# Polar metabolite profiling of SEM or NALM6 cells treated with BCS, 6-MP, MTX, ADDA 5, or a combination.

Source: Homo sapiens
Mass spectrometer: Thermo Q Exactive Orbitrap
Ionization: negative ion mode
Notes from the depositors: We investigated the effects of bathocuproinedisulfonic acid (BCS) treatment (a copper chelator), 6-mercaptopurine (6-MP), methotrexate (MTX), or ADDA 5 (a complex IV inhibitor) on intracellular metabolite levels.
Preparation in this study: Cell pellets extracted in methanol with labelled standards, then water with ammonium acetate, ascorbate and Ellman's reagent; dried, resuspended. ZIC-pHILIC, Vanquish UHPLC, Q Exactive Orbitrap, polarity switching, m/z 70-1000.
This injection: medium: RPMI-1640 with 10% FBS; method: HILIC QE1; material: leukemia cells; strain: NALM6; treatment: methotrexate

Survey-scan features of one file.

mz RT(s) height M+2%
85.004 206 1.3e6 -
247.968 206 1.1e6 -
351.012 206 6.8e5 -
244.008 206 5.2e5 -
394.987 208 5.2e6 -
395.000 208 4.7e6 -
277.944 208 3.4e6 -
306.967 208 2.3e6 -
520.964 208 2.0e6 -
364.992 208 1.6e6 -
416.947 208 1.3e6 -
111.009 208 2.2e6 -
101.025 208 2.1e6 -
91.728 211 2.5e6 -
220.974 211 2.0e6 -
230.982 213 6.7e6 -
304.978 213 5.8e6 -
277.975 213 5.6e6 -
274.980 213 5.3e6 -
322.981 213 4.9e6 -
289.954 213 2.5e6 -
247.978 213 2.4e6 -
226.010 213 2.0e6 -
395.016 215 1.6e6 -
429.936 215 1.3e6 -
277.996 217 5.0e6 -
278.984 218 4.4e6 -
258.009 218 2.9e6 -
232.986 218 1.5e6 -
309.993 218 1.4e6 -
307.020 218 1.2e6 -
142.963 219 6.9e6 -
257.873 219 4.3e6 -
243.985 219 3.8e6 -
643.941 219 3.4e6 -
257.956 219 3.3e6 -
353.974 219 2.5e6 -
258.028 219 2.4e6 -
416.947 219 2.1e6 -
274.001 219 1.8e6 -
